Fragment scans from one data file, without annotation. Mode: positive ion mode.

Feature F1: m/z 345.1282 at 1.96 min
         m/z    INTENSITY
    345.1282          100
    222.9881           41

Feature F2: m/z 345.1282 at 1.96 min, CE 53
         m/z    INTENSITY
    212.8522          100
    213.0748           40
    208.9727            6
    196.0486            4

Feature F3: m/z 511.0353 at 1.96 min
         m/z    INTENSITY
    341.0258          100
    511.0352           43
    343.0237           16
    379.9658           11
    342.0292            9

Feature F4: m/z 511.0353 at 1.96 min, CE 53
         m/z    INTENSITY
    208.9725          100
    378.9818           48

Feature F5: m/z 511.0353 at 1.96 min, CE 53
         m/z    INTENSITY
    208.9726          100
    378.9810           35

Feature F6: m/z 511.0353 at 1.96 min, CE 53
         m/z    INTENSITY
    208.9728          100
    378.9819           31

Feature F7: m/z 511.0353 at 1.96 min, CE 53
         m/z    INTENSITY
    208.9726          100
    378.9824           37
    336.9496            5
    208.9972            5

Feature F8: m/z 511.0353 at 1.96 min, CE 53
         m/z    INTENSITY
    208.9726          100
    378.9809           36

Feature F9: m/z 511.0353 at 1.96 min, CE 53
         m/z    INTENSITY
    208.9724          100
    378.9814           35

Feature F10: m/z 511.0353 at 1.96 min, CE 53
         m/z    INTENSITY
    208.9725          100
    378.9825           37

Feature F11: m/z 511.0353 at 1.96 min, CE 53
         m/z    INTENSITY
    208.9725          100
    378.9815           37

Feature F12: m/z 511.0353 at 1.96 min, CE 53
         m/z    INTENSITY
    208.9724          100
    378.9834           38

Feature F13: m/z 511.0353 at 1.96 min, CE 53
         m/z    INTENSITY
    208.9727          100
    378.9817           32

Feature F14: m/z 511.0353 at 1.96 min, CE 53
         m/z    INTENSITY
    208.9725          100
    378.9819           41

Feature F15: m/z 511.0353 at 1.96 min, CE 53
         m/z    INTENSITY
    208.9723          100
    378.9821           37

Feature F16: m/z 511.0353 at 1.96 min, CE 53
         m/z    INTENSITY
    208.9724          100
    378.9808           39

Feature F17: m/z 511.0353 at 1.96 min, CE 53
         m/z    INTENSITY
    208.9728          100
    378.9823           40

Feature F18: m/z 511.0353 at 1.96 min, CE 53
         m/z    INTENSITY
    208.9726          100
    378.9814           33

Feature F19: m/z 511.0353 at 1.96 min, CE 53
         m/z    INTENSITY
    208.9725          100
    378.9827           36

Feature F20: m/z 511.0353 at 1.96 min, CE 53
         m/z    INTENSITY
    208.9724          100
    378.9819           29

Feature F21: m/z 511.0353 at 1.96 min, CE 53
         m/z    INTENSITY
    208.9724          100
    378.9821           34

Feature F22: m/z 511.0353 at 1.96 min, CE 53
         m/z    INTENSITY
    208.9724          100
    378.9818           43

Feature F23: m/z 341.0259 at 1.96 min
         m/z    INTENSITY
    341.0259          100

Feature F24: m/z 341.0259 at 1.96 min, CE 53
         m/z    INTENSITY
    208.9726          100
    191.9470            3

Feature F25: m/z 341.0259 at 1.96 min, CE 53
         m/z    INTENSITY
    208.9725          100
    191.9460            3

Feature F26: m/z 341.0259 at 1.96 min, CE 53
         m/z    INTENSITY
    208.9726          100
    191.9460            2

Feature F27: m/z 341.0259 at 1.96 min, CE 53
         m/z    INTENSITY
    208.9725          100
    191.9465            2

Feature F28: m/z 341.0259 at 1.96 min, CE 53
         m/z    INTENSITY
    208.9725          100
    191.9458            3
    190.9622            1

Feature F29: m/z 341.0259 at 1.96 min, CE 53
         m/z    INTENSITY
    208.9724          100
    191.9456            2
    190.9622            1

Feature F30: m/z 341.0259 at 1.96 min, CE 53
         m/z    INTENSITY
    208.9725          100
    191.9460            2

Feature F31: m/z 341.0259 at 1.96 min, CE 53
         m/z    INTENSITY
    208.9726          100
    191.9463            3

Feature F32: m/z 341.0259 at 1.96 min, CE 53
         m/z    INTENSITY
    208.9724          100
    191.9461            2
    209.9757            1
    190.9615            1

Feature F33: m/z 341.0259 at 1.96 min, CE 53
         m/z    INTENSITY
    208.9725          100
    191.9456            3
    209.9760            1

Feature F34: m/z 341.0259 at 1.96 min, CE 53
         m/z    INTENSITY
    208.9726          100
    191.9462            2
    104.1067            1

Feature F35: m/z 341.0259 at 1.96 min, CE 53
         m/z    INTENSITY
    208.9725          100
    191.9459            3

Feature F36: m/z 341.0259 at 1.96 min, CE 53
         m/z    INTENSITY
    208.9725          100
    191.9463            3

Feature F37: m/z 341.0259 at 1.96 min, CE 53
         m/z    INTENSITY
    208.9725          100
    191.9456            3
    190.9622            1

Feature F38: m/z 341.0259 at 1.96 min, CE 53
         m/z    INTENSITY
    208.9726          100
    191.9458            2
    190.9619            1

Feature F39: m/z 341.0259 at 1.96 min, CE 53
         m/z    INTENSITY
    208.9725          100
    191.9458            2
    190.9621            1

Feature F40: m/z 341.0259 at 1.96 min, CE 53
         m/z    INTENSITY
    208.9725          100
    191.9451            2

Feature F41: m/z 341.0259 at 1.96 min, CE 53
         m/z    INTENSITY
    208.9725          100
    191.9459            3

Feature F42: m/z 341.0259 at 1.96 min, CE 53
         m/z    INTENSITY
    208.9723          100
    191.9463            2

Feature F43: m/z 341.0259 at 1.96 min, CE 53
         m/z    INTENSITY
    208.9725          100
    191.9458            2

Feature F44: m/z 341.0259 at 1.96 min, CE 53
         m/z    INTENSITY
    208.9725          100
    191.9463            2
    190.9619            1

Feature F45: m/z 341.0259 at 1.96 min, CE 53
         m/z    INTENSITY
    208.9725          100
    191.9464            2

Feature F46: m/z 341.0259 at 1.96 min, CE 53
         m/z    INTENSITY
    208.9725          100
    191.9459            3

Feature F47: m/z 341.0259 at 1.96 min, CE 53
         m/z    INTENSITY
    208.9724          100
    191.9455            2
    190.9619            1

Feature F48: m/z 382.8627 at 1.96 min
         m/z    INTENSITY
    382.8619          100

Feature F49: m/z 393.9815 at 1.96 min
         m/z    INTENSITY
    341.0260          100
    379.9659           72
    393.9817           56
    223.9722           43
    355.0417           23
    343.0238           18
    381.9642           15
    342.0298            8
    225.9705            7

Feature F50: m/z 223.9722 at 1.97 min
         m/z    INTENSITY
    223.9722          100

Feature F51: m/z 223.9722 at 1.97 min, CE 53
         m/z    INTENSITY
    223.9717          100
    205.9616            6
     94.9294            4

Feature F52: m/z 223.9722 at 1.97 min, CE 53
         m/z    INTENSITY
    223.9716          100
    205.9611            7
     94.9292            4
    164.9535            4

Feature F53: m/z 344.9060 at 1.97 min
         m/z    INTENSITY
    344.9053          100
    174.8959           90
    176.8940           13

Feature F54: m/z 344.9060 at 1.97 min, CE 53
         m/z    INTENSITY
    212.8522          100
    213.0749           18
    208.9729            7
    196.0488            3

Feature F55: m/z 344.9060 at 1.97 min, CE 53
         m/z    INTENSITY
    212.8519          100
    208.9725            6
    213.0746            3
     94.9297            2
    214.8508            1

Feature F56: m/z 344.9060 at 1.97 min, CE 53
         m/z    INTENSITY
    212.8520          100
    213.0749            6
    208.9723            5
    196.0485            1
     94.9297            1

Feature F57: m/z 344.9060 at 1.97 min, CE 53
         m/z    INTENSITY
    212.8523          100
    213.0749           34
    196.0478            7
    208.9735            5

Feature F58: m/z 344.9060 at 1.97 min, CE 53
         m/z    INTENSITY
    212.8520          100
    213.0742           10
    208.9727            6
    196.0495            2

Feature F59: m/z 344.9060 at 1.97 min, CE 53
         m/z    INTENSITY
    212.8521          100
    213.0748           10
    208.9727            5
     94.9297            1

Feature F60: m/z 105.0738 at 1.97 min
         m/z    INTENSITY
    104.0707          100
    105.0739            4

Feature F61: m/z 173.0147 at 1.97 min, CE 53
         m/z    INTENSITY
     40.9613          100
    173.0148           22
     70.0652            1

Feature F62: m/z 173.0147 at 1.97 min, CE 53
         m/z    INTENSITY
     40.9613          100
    173.0146           21

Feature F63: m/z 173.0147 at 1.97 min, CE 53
         m/z    INTENSITY
     40.9613          100
    173.0146           21

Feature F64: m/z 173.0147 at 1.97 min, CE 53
         m/z    INTENSITY
     40.9613          100
    173.0145           21
     70.0653            3

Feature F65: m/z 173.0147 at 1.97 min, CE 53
         m/z    INTENSITY
     40.9613          100
    173.0147           27
     70.0653            9

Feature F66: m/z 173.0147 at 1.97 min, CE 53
         m/z    INTENSITY
     40.9613          100
    173.0147           20
     70.0652            3

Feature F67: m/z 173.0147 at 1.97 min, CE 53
         m/z    INTENSITY
     40.9613          100
    173.0147           31

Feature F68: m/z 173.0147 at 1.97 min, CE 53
         m/z    INTENSITY
     40.9613          100
    173.0148           22
     70.0651            5

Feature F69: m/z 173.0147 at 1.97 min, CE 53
         m/z    INTENSITY
     40.9613          100
    173.0147           26

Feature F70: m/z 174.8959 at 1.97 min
         m/z    INTENSITY
    174.8959          100

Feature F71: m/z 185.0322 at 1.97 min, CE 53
         m/z    INTENSITY
    185.0325          100
    167.0220           37

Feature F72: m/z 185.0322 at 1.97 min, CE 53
         m/z    INTENSITY
    185.0323          100
    167.0216           36

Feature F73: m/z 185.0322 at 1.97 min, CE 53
         m/z    INTENSITY
    185.0324          100
    167.0216           31

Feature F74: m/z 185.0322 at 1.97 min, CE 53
         m/z    INTENSITY
    185.0323          100
    167.0218           37
